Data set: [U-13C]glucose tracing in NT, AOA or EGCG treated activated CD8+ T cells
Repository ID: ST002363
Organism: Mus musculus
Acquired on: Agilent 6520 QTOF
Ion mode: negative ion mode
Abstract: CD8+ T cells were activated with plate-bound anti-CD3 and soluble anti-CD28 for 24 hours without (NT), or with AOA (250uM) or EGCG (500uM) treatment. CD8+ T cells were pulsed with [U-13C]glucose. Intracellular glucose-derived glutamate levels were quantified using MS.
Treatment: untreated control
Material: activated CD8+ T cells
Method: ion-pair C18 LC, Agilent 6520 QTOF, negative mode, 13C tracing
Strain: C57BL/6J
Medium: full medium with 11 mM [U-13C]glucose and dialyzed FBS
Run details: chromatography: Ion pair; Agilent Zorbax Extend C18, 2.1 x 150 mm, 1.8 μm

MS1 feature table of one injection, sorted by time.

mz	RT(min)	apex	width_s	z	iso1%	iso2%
479.020	3.38	1.3e3	2	1	32	-
381.006	3.38	2.4e3	3	-	-	-
315.006	3.38	2.0e3	4	-	-	-
311.008	3.38	1.7e3	3	-	-	-
205.013	3.38	1.6e3	1	-	-	-
323.008	3.38	3.7e3	34	-	-	-
387.012	3.38	2.5e3	33	-	-	-
383.011	3.38	2.2e3	19	-	-	-
188.990	3.38	2.1e3	5	-	-	-
377.003	3.38	1.9e3	1	-	-	-
499.013	3.38	1.6e3	7	-	-	-
151.000	3.38	1.3e3	9	-	-	-
349.009	3.39	2.7e3	12	-	-	-
142.995	3.39	1.5e3	7	-	-	-
291.007	3.39	4.2e3	50	-	-	-
182.992	3.39	3.2e3	20	-	-	-
395.009	3.39	2.5e3	28	-	-	-
267.004	3.39	2.4e3	2	-	-	-
263.002	3.39	2.3e3	7	-	-	-
283.008	3.39	2.2e3	5	-	-	-
313.007	3.39	2.0e3	4	-	-	-
487.014	3.39	2.0e3	15	1	19	-
393.009	3.39	2.0e3	27	-	-	-
146.019	3.39	1.7e3	9	-	-	-
515.017	3.39	1.4e3	10	-	-	-
265.000	3.40	2.5e3	23	-	-	-
287.006	3.40	2.4e3	3	-	-	-
555.017	3.40	1.3e3	1	-	-	-
523.014	3.40	1.2e3	2	-	-	-
241.007	3.40	4.0e3	41	-	-	-
224.999	3.40	2.4e3	25	-	-	-
192.996	3.40	2.4e3	14	-	-	-
168.993	3.40	2.3e3	16	-	-	-
519.015	3.40	1.6e3	21	-	-	-
203.041	3.40	1.4e3	3	-	-	-
391.004	3.40	2.6e3	31	-	-	-
287.005	3.40	2.5e3	20	-	-	-
220.998	3.40	2.2e3	26	-	-	-
212.998	3.40	2.1e3	3	-	-	-
433.014	3.40	2.1e3	16	-	-	-
385.007	3.40	2.1e3	20	-	-	-
159.005	3.40	1.8e3	4	-	-	-
429.009	3.40	1.8e3	2	-	-	-
467.011	3.40	1.7e3	31	-	-	-
242.999	3.40	1.6e3	2	-	-	-
509.019	3.40	1.5e3	17	-	-	-
276.996	3.41	4.4e3	45	-	-	-
369.007	3.41	2.5e3	7	-	-	-
379.007	3.41	2.1e3	8	-	-	-
139.003	3.41	2.0e3	10	-	-	-
427.016	3.41	1.7e3	6	-	-	-
457.011	3.41	1.7e3	20	-	-	-
543.015	3.41	1.2e3	5	-	-	-
437.013	3.41	2.4e3	44	1	27	-
431.010	3.41	2.3e3	20	-	-	-
221.002	3.41	1.9e3	2	-	-	-
503.018	3.41	1.4e3	7	-	-	-
493.012	3.41	1.4e3	2	-	-	-
361.005	3.42	2.5e3	15	-	-	-
299.008	3.42	2.4e3	2	-	-	-
257.000	3.42	2.1e3	9	-	-	-
170.995	3.42	2.1e3	3	-	-	-
481.006	3.42	1.7e3	3	1	28	-
553.017	3.42	1.2e3	7	-	-	-
276.998	3.42	4.0e3	3	-	-	-
301.006	3.42	2.6e3	11	-	-	-
331.010	3.42	2.4e3	8	-	-	-
275.000	3.42	2.4e3	6	-	-	-
387.017	3.42	2.3e3	2	-	-	-
441.010	3.42	1.9e3	9	-	-	-
242.995	3.42	1.9e3	2	-	-	-
278.998	3.42	1.9e3	3	-	-	-
271.008	3.42	1.8e3	5	-	-	-
489.012	3.42	1.5e3	9	-	-	-
459.019	3.42	1.5e3	5	-	-	-
134.051	3.42	1.4e3	19	-	-	-
212.996	3.43	2.1e3	1	-	-	-
425.009	3.43	1.8e3	9	-	-	-
210.998	3.43	1.7e3	10	-	-	-
261.020	3.43	1.4e3	4	-	-	-
580.994	3.43	1.3e3	3	-	-	-
285.001	3.43	2.4e3	2	-	-	-
159.044	3.43	2.3e3	4	-	-	-
327.008	3.43	2.2e3	16	-	-	-
238.999	3.43	1.8e3	2	-	-	-
116.003	3.43	1.5e3	17	-	-	-
187.042	3.43	1.4e3	2	-	-	-
417.009	3.43	2.4e3	49	-	-	-
347.007	3.43	2.0e3	17	-	-	-
471.012	3.43	1.9e3	39	-	-	-
435.010	3.43	1.9e3	39	-	-	-
415.018	3.43	1.8e3	3	-	-	-
371.009	3.43	1.6e3	4	-	-	-
201.000	3.43	1.5e3	2	-	-	-
565.022	3.43	1.3e3	11	-	-	-
233.027	3.43	1.3e3	3	-	-	-
521.016	3.43	1.2e3	17	-	-	-
405.010	3.44	2.5e3	24	-	-	-
419.011	3.44	2.2e3	7	-	-	-
389.007	3.44	2.1e3	29	-	-	-
537.020	3.44	1.4e3	33	-	-	-
529.019	3.44	1.4e3	10	-	-	-
193.000	3.44	2.4e3	4	-	-	-
333.009	3.44	2.3e3	3	-	-	-
237.003	3.44	2.0e3	3	-	-	-
225.001	3.44	2.0e3	2	-	-	-
469.012	3.44	1.9e3	4	-	-	-
409.006	3.44	1.8e3	3	-	-	-
491.016	3.44	1.6e3	19	-	-	-
170.993	3.45	2.7e3	24	-	-	-
329.005	3.45	2.0e3	14	-	-	-
439.012	3.45	1.9e3	9	-	-	-
207.005	3.45	1.9e3	16	-	-	-
407.013	3.45	1.8e3	3	-	-	-
205.018	3.45	1.7e3	1	-	-	-
517.014	3.45	1.3e3	18	-	-	-
215.000	3.45	1.2e3	3	-	-	-
543.016	3.45	1.2e3	3	-	-	-
369.010	3.45	2.5e3	20	-	-	-
231.003	3.45	1.8e3	2	-	-	-
547.021	3.45	1.4e3	22	-	-	-
541.020	3.45	1.3e3	7	-	-	-
151.001	3.45	1.2e3	14	-	-	-
135.971	3.45	2.7e3	18	-	-	-
315.010	3.45	2.2e3	5	-	-	-
465.017	3.45	1.7e3	23	-	-	-
165.006	3.45	1.5e3	8	-	-	-
577.025	3.45	1.4e3	12	-	-	-
162.990	3.46	4.5e3	5	-	-	-
89.005	3.46	3.8e3	27	-	-	-
319.005	3.46	3.0e3	9	-	-	-
333.013	3.46	2.4e3	2	1	23	-
401.011	3.46	2.3e3	18	-	-	-
445.015	3.46	2.0e3	19	-	-	-
247.056	3.46	1.7e3	5	-	-	-
326.029	3.46	1.4e3	22	-	-	-
218.999	3.46	2.5e3	4	-	-	-
413.014	3.46	2.4e3	18	-	-	-
247.002	3.46	2.3e3	10	-	-	-
363.013	3.46	2.2e3	14	-	-	-
365.012	3.46	2.1e3	36	-	-	-
397.014	3.46	2.0e3	2	-	-	-
579.019	3.46	1.2e3	14	-	-	-
223.005	3.47	2.4e3	3	-	-	-
475.013	3.47	1.7e3	17	-	-	-
234.064	3.47	1.5e3	12	-	-	-
153.001	3.47	1.2e3	1	-	-	-
159.034	3.47	2.4e3	8	-	-	-
293.003	3.47	1.8e3	7	-	-	-
557.017	3.47	1.3e3	2	-	-	-
275.090	3.47	1.2e3	7	-	-	-
539.017	3.47	1.2e3	26	-	-	-
317.009	3.47	3.2e3	24	-	-	-
273.010	3.47	2.7e3	3	-	-	-
146.016	3.47	1.3e3	4	-	-	-
191.008	3.48	2.2e3	5	-	-	-
278.999	3.48	2.0e3	8	-	-	-
511.018	3.48	1.4e3	10	-	-	-
549.017	3.48	1.3e3	19	-	-	-
234.005	3.48	1.2e3	14	-	-	-
173.025	3.48	1.2e3	4	-	-	-
219.001	3.48	2.3e3	8	-	-	-
455.014	3.48	2.2e3	29	-	-	-
451.015	3.48	2.0e3	13	-	-	-
313.012	3.48	2.0e3	10	1	22	-
407.009	3.48	1.8e3	21	-	-	-
523.019	3.48	1.4e3	11	-	-	-
527.018	3.48	1.4e3	2	-	-	-
175.012	3.48	1.2e3	2	-	-	-
244.996	3.49	4.1e3	3	-	-	-
333.009	3.49	2.5e3	4	-	-	-
399.010	3.49	2.4e3	20	-	-	-
224.999	3.49	2.1e3	10	-	-	-
311.009	3.49	1.8e3	4	-	-	-
533.017	3.49	1.6e3	27	-	-	-
243.000	3.49	1.5e3	9	-	-	-
461.013	3.49	1.5e3	7	-	-	-
563.017	3.49	1.4e3	5	-	-	-
283.009	3.49	1.9e3	4	-	-	-
453.015	3.49	1.7e3	7	-	-	-
271.008	3.49	1.6e3	2	-	-	-
118.992	3.49	4.3e3	11	-	-	-
117.003	3.49	4.3e3	31	-	-	-
192.997	3.49	2.4e3	3	-	-	-
519.021	3.49	1.7e3	19	-	-	-
443.014	3.49	1.7e3	39	-	-	-
103.027	3.49	1.2e3	1	-	-	-
553.019	3.49	1.2e3	7	-	-	-
383.013	3.50	2.2e3	6	-	-	-
421.011	3.50	2.0e3	20	-	-	-
513.016	3.50	1.8e3	25	-	-	-
332.094	3.50	1.6e3	2	-	-	-
493.019	3.50	1.5e3	10	-	-	-
551.021	3.50	1.4e3	23	-	-	-
323.010	3.50	2.9e3	12	-	-	-
391.003	3.50	2.4e3	2	-	-	-
131.035	3.50	1.7e3	3	-	-	-
495.022	3.50	1.7e3	2	-	-	-
134.963	3.50	1.3e3	8	-	-	-
135.008	3.50	1.3e3	3	-	-	-
339.006	3.51	2.4e3	12	-	-	-
251.004	3.51	2.1e3	7	-	-	-
371.007	3.51	1.9e3	7	-	-	-
205.015	3.51	1.9e3	3	-	-	-
441.013	3.51	1.8e3	6	1	33	-
257.003	3.51	1.8e3	2	-	-	-
168.996	3.51	1.8e3	10	-	-	-
489.015	3.51	1.8e3	18	-	-	-
447.018	3.51	1.7e3	8	-	-	-
545.018	3.51	1.6e3	10	-	-	-
146.018	3.51	1.3e3	6	-	-	-
127.007	3.51	1.2e3	2	-	-	-
223.001	3.51	2.2e3	2	-	-	-
427.018	3.51	1.9e3	21	-	-	-
457.014	3.51	1.9e3	20	-	-	-
473.015	3.51	1.8e3	14	-	-	-
411.009	3.51	1.8e3	14	-	-	-
371.010	3.51	1.7e3	3	-	-	-
501.018	3.51	1.6e3	18	-	-	-
527.024	3.51	1.5e3	12	-	-	-
543.016	3.51	1.3e3	2	-	-	-
511.024	3.51	1.3e3	2	-	-	-
559.023	3.51	1.3e3	14	-	-	-
419.015	3.51	2.7e3	23	-	-	-
403.011	3.51	1.7e3	16	-	-	-
499.012	3.51	1.6e3	8	-	-	-
525.013	3.51	1.3e3	3	-	-	-
213.004	3.52	1.9e3	11	-	-	-
377.012	3.52	1.9e3	11	-	-	-
505.012	3.52	1.7e3	3	-	-	-
459.018	3.52	1.6e3	5	-	-	-
521.020	3.52	1.4e3	10	-	-	-
165.010	3.52	1.3e3	2	-	-	-
235.003	3.52	2.9e3	5	-	-	-
381.010	3.52	2.8e3	11	1	19	-
349.012	3.52	2.4e3	2	-	-	-
469.017	3.52	1.9e3	7	-	-	-
191.012	3.52	1.8e3	7	-	-	-
172.041	3.53	2.7e3	29	-	-	-
399.013	3.53	2.1e3	4	-	-	-
397.012	3.53	2.0e3	5	-	-	-
505.015	3.53	1.7e3	29	-	-	-
517.019	3.53	1.5e3	4	-	-	-
441.011	3.53	1.8e3	6	-	-	-
479.018	3.53	1.5e3	6	-	-	-
265.147	3.53	1.2e3	9	-	-	-
331.010	3.53	2.5e3	2	-	-	-
423.011	3.53	2.4e3	26	-	-	-
229.002	3.53	1.9e3	9	-	-	-
225.003	3.53	1.9e3	14	-	-	-
529.022	3.53	1.5e3	11	-	-	-
162.995	3.54	3.0e3	16	-	-	-
299.013	3.54	2.9e3	22	-	-	-
188.990	3.54	2.6e3	9	-	-	-
103.005	3.54	2.3e3	2	-	-	-
223.007	3.54	2.2e3	6	-	-	-
345.009	3.54	2.2e3	23	-	-	-
303.007	3.54	1.8e3	3	-	-	-
475.020	3.54	1.7e3	7	-	-	-
483.021	3.54	1.5e3	4	-	-	-
461.015	3.54	1.5e3	4	-	-	-
589.027	3.54	1.2e3	11	-	-	-
513.019	3.54	1.8e3	28	-	-	-
360.170	3.54	1.6e3	3	-	-	-
507.017	3.54	1.5e3	24	-	-	-
497.015	3.54	1.4e3	4	-	-	-
307.003	3.55	2.2e3	5	-	-	-
445.019	3.55	2.0e3	6	-	-	-
495.019	3.55	1.9e3	25	-	-	-
255.007	3.55	1.8e3	4	-	-	-
545.015	3.55	1.4e3	2	-	-	-
525.019	3.55	1.4e3	15	-	-	-
577.018	3.55	1.3e3	2	-	-	-
142.995	3.55	1.3e3	8	-	-	-
557.025	3.55	1.3e3	8	-	-	-
247.051	3.55	1.2e3	2	-	-	-
219.105	3.55	3.0e3	11	-	-	-
332.096	3.55	2.8e3	7	-	-	-
383.009	3.55	2.1e3	2	-	-	-
477.020	3.55	1.8e3	10	-	-	-
441.017	3.55	1.8e3	3	-	-	-
199.013	3.55	1.3e3	2	-	-	-
583.024	3.55	1.2e3	27	-	-	-
281.010	3.56	2.4e3	6	-	-	-
469.018	3.56	1.9e3	3	-	-	-
493.011	3.56	1.5e3	2	-	-	-
523.020	3.56	1.5e3	9	-	-	-
295.013	3.56	2.4e3	6	-	-	-
499.019	3.56	1.7e3	1	-	-	-
271.009	3.56	1.7e3	4	-	-	-
453.012	3.56	1.6e3	1	-	-	-
535.015	3.56	1.3e3	3	-	-	-
575.023	3.56	1.2e3	9	-	-	-
573.024	3.56	1.2e3	21	-	-	-
531.008	3.56	1.8e3	19	-	-	-
459.021	3.56	1.7e3	9	-	-	-
555.019	3.56	1.2e3	10	-	-	-
567.019	3.56	1.2e3	16	-	-	-
237.001	3.57	2.2e3	7	-	-	-
202.999	3.57	2.0e3	2	-	-	-
415.015	3.57	1.9e3	16	-	-	-
409.012	3.57	1.9e3	25	-	-	-
257.003	3.57	1.7e3	12	-	-	-
199.017	3.57	1.2e3	4	-	-	-
319.006	3.57	2.3e3	8	-	-	-
103.007	3.57	2.1e3	2	-	-	-
385.011	3.57	1.8e3	5	-	-	-
247.055	3.57	1.3e3	2	-	-	-
461.020	3.58	1.3e3	1	-	-	-
281.098	3.58	4.1e3	9	1	16	-
355.015	3.58	2.6e3	3	-	-	-
401.013	3.58	2.0e3	10	-	-	-
180.999	3.58	1.9e3	8	-	-	-
467.014	3.58	1.7e3	11	-	-	-
349.010	3.58	2.6e3	9	-	-	-
189.031	3.58	1.8e3	2	-	-	-
239.000	3.58	1.7e3	2	-	-	-
479.021	3.58	1.5e3	3	-	-	-
545.024	3.58	1.4e3	5	-	-	-
413.018	3.59	2.3e3	5	1	21	-
385.008	3.59	2.1e3	22	-	-	-
453.018	3.59	1.5e3	1	-	-	-
162.064	3.59	1.4e3	13	-	-	-
569.022	3.59	1.3e3	23	-	-	-
103.025	3.59	1.3e3	2	-	-	-
553.025	3.59	1.2e3	6	-	-	-
301.011	3.59	2.2e3	3	-	-	-
483.016	3.59	1.7e3	6	-	-	-
275.000	3.59	1.6e3	5	-	-	-
497.022	3.59	1.4e3	16	-	-	-
431.013	3.60	2.3e3	25	1	24	-
343.010	3.60	2.0e3	3	-	-	-
313.010	3.60	1.9e3	5	-	-	-
475.015	3.60	1.6e3	18	-	-	-
205.014	3.60	1.5e3	1	-	-	-
171.042	3.60	1.2e3	6	-	-	-
285.003	3.60	3.4e3	28	-	-	-
161.043	3.60	2.8e3	11	-	-	-
381.013	3.60	2.7e3	22	-	-	-
331.012	3.60	2.5e3	8	-	-	-
251.008	3.60	2.1e3	2	-	-	-
411.011	3.60	1.7e3	7	-	-	-
131.037	3.60	1.4e3	1	-	-	-
247.057	3.60	1.3e3	4	-	-	-
577.028	3.60	1.3e3	16	-	-	-
261.020	3.60	1.3e3	2	-	-	-
371.012	3.60	1.8e3	7	-	-	-
487.016	3.60	1.7e3	5	-	-	-
457.011	3.60	1.5e3	5	-	-	-
238.997	3.60	1.4e3	10	-	-	-
521.016	3.60	1.2e3	5	-	-	-
267.009	3.61	4.1e3	30	-	-	-
305.008	3.61	2.3e3	4	-	-	-
463.018	3.61	2.1e3	33	-	-	-
360.174	3.61	1.8e3	15	-	-	-
193.006	3.61	1.4e3	1	-	-	-
503.018	3.61	1.4e3	7	-	-	-
199.016	3.61	1.2e3	3	-	-	-
231.010	3.61	1.8e3	3	-	-	-
515.021	3.61	1.7e3	20	-	-	-
321.006	3.61	1.6e3	2	-	-	-
461.015	3.61	1.6e3	9	-	-	-
535.024	3.61	1.4e3	8	-	-	-
481.011	3.62	1.9e3	14	-	-	-
100.956	3.62	1.6e3	4	-	-	-
517.017	3.62	1.4e3	16	-	-	-
281.013	3.62	2.4e3	1	-	-	-
413.016	3.62	2.1e3	17	-	-	-
473.015	3.62	1.8e3	11	-	-	-
491.023	3.62	1.3e3	2	-	-	-
188.986	3.62	3.2e3	10	-	-	-
273.012	3.62	2.5e3	2	-	-	-
399.012	3.62	2.5e3	8	-	-	-
307.000	3.62	1.9e3	1	-	-	-
251.004	3.62	1.7e3	7	-	-	-
189.036	3.62	1.7e3	10	-	-	-
395.015	3.63	1.8e3	4	-	-	-
493.018	3.63	1.5e3	9	-	-	-
173.022	3.63	1.3e3	1	-	-	-
525.023	3.63	1.3e3	2	-	-	-
363.017	3.63	2.0e3	6	-	-	-
425.013	3.63	1.9e3	9	-	-	-
329.008	3.63	1.8e3	6	-	-	-
447.013	3.63	1.7e3	4	-	-	-
479.018	3.63	1.4e3	19	-	-	-
281.008	3.64	1.7e3	2	-	-	-
353.015	3.64	1.4e3	1	-	-	-
247.060	3.64	1.2e3	3	-	-	-
333.010	3.64	2.0e3	5	-	-	-
421.012	3.64	1.6e3	4	-	-	-
205.011	3.64	1.4e3	5	-	-	-
275.054	3.64	1.2e3	3	-	-	-
217.020	3.64	2.4e3	4	-	-	-
210.993	3.64	1.9e3	5	-	-	-
271.007	3.64	1.6e3	4	-	-	-
389.009	3.64	1.6e3	5	-	-	-
491.015	3.64	1.3e3	2	-	-	-
289.010	3.65	2.0e3	2	-	-	-
313.016	3.65	1.9e3	2	-	-	-
533.026	3.65	1.3e3	5	-	-	-
